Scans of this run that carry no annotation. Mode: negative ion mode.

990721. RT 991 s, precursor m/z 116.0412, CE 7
m/z:
100.924
norm. int.:
1000

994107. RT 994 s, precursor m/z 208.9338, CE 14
m/z:
104.997; 105.998; 125.000; 127.021; 136.928; 138.931; 154.944; 155.950; 161.039; 170.980; 171.003; 172.948; 174.954; 175.043; 175.952; 176.886; 192.962
norm. int.:
70; 97; 109; 193; 280; 25; 1000; 254; 84; 202; 222; 67; 185; 289; 214; 245; 257

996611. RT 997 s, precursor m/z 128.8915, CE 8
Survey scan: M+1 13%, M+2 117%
m/z:
128.892
norm. int.:
1000

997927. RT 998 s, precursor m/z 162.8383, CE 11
m/z:
118.993; 120.938; 127.846; 146.943; 147.942; 162.839
norm. int.:
91; 167; 40; 28; 71; 1000

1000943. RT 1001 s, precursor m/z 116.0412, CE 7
m/z:
116.049
norm. int.:
1000

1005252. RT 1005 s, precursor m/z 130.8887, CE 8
m/z:
130.872; 130.888; 131.071
norm. int.:
688; 1000; 130

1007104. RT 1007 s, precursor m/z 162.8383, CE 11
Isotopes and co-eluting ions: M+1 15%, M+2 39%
m/z:
116.997; 120.935; 162.838
norm. int.:
145; 198; 1000

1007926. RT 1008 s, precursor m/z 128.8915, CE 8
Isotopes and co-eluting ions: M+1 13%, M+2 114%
m/z:
102.222; 103.474; 128.893
norm. int.:
35; 70; 1000

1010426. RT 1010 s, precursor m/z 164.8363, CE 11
m/z:
120.935; 122.935; 164.835
norm. int.:
462; 123; 1000

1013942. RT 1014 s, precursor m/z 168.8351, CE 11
m/z:
130.995; 151.950; 168.834
norm. int.:
209; 134; 1000

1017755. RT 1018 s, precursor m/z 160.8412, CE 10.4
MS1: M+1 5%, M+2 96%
m/z:
160.813; 160.840; 161.000
norm. int.:
260; 1000; 19

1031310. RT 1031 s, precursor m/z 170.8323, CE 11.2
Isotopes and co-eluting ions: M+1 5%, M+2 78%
m/z:
104.991; 125.862; 128.876; 130.967; 170.833
norm. int.:
80; 215; 288; 213; 1000

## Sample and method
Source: Homo sapiens
Acquired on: Agilent 6550 QTOF
Study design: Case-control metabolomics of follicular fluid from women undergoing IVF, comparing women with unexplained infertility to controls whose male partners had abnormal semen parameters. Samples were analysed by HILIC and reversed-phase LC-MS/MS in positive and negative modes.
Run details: clinical group: unexplained infertility; material: follicular fluid; method: HILIC negative mode; sample source: Follicular fluid; fertility status: UI
Project: Dysregulated Follicular Fluid Metabolism in Women with Unexplained Infertility
